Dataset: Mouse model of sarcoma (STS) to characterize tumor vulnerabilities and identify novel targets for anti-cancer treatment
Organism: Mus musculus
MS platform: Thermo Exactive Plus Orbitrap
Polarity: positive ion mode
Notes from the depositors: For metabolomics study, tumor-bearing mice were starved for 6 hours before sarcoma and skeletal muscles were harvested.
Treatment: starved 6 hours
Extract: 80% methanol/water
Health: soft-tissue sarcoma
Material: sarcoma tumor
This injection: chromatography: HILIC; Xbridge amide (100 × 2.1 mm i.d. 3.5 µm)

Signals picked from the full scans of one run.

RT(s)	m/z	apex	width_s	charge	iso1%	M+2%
415	84.081	2.7e5	35	1	6	-
415	244.079	1.9e5	11	1	9	-
415	159.028	1.1e5	21	-	-	-
415	160.046	9.2e4	24	-	-	-
415	204.087	5.4e4	12	-	-	-
415	111.067	5.2e4	25	-	-	-
415	186.076	3.2e4	12	-	-	-
415	176.023	2.7e4	21	-	-	-
415	113.060	2.5e4	13	-	-	-
415	302.085	2.2e4	25	-	-	-
415	286.034	2.0e4	22	-	-	-
417	260.053	8.3e4	12	-	-	-
417	232.103	7.2e4	22	-	-	-
417	116.118	6.8e4	8	-	-	-
417	183.113	6.4e4	8	-	-	-
417	138.055	3.7e4	12	-	-	-
417	432.238	2.7e4	18	-	-	-
417	271.097	2.6e4	20	-	-	-
418	175.002	5.9e4	20	-	-	-
418	248.081	5.6e4	18	-	-	-
418	119.019	4.2e4	22	-	-	-
418	85.065	3.1e4	24	-	-	-
418	200.128	2.7e4	9	-	-	-
418	135.044	2.6e4	12	-	-	-
418	132.119	2.5e4	15	-	-	-
418	192.040	2.4e4	22	-	-	-
418	319.154	2.3e4	17	-	-	-
419	158.118	4.8e5	4	1	12	-
419	236.149	9.0e4	20	-	-	-
419	205.047	6.9e4	11	-	-	-
419	236.124	3.6e4	18	-	-	-
419	144.066	3.2e4	13	-	-	-
419	255.119	2.7e4	21	-	-	-
419	301.143	2.3e4	11	-	-	-
419	342.170	2.1e4	18	-	-	-
421	116.986	2.8e5	24	-	-	-
421	230.070	1.6e5	21	1	11	-
421	152.047	1.3e5	31	-	-	-
421	116.107	1.2e5	7	-	-	-
421	214.093	7.6e4	22	-	-	-
421	141.066	7.6e4	24	-	-	-
421	148.097	6.2e4	11	-	-	-
421	229.086	6.2e4	19	-	-	-
421	376.223	5.2e4	11	-	-	-
421	252.102	3.0e4	19	-	-	-
421	134.996	2.8e4	21	-	-	-
421	103.032	2.7e4	5	-	-	-
421	236.074	2.6e4	19	-	-	-
421	146.092	2.5e4	12	-	-	-
422	224.113	5.0e5	8	1	9	-
422	262.069	3.7e5	8	1	9	6
422	142.086	2.0e5	27	-	-	-
422	247.058	1.8e5	13	1	7	-
422	206.102	8.2e4	9	-	-	-
422	150.078	7.1e4	7	-	-	-
422	219.134	6.1e4	24	-	-	-
422	170.048	5.6e4	14	-	-	-
422	221.092	3.9e4	11	-	-	-
422	130.098	3.5e4	22	-	-	-
422	219.027	3.4e4	13	-	-	-
422	183.044	3.4e4	13	-	-	-
422	267.049	3.1e4	8	-	-	-
422	100.024	2.9e4	24	-	-	-
422	251.075	2.8e4	7	-	-	-
422	318.059	2.7e4	13	-	-	-
422	177.007	2.7e4	15	-	-	-
422	134.033	2.6e4	12	-	-	-
422	182.032	2.4e4	18	-	-	-
422	180.100	2.4e4	5	-	-	-
422	184.064	2.1e4	9	-	-	-
422	399.770	2.1e4	13	-	-	-
423	98.984	1.3e5	20	-	-	-
423	363.174	5.4e4	5	-	-	-
423	240.109	4.2e4	7	-	-	-
423	589.114	4.2e4	13	-	-	-
423	90.055	3.1e4	32	-	-	-
423	319.100	2.3e4	5	-	-	-
424	74.096	2.0e5	108	-	-	-
424	144.039	2.5e4	16	-	-	-
426	273.121	3.0e5	7	-	-	-
426	158.129	2.0e5	9	-	-	-
426	335.218	1.9e5	7	1	20	-
426	102.103	1.3e5	7	-	-	-
426	102.055	1.0e5	10	-	-	-
426	240.121	9.7e4	8	-	-	-
426	85.028	8.9e4	8	-	-	-
426	87.026	6.3e4	9	-	-	-
426	271.163	6.2e4	5	-	-	-
426	189.123	5.9e4	14	-	-	-
426	194.022	5.5e4	8	-	-	-
426	154.084	5.4e4	8	-	-	-
426	247.177	5.1e4	8	-	-	-
426	151.058	3.3e4	8	-	-	-
426	157.975	3.2e4	19	-	-	-
426	172.040	2.6e4	8	-	-	-
426	159.065	2.5e4	7	-	-	-
426	227.998	2.1e4	5	-	-	-
426	84.995	2.0e4	9	-	-	-
427	261.181	1.8e5	7	-	-	-
427	283.163	1.5e5	7	-	-	-
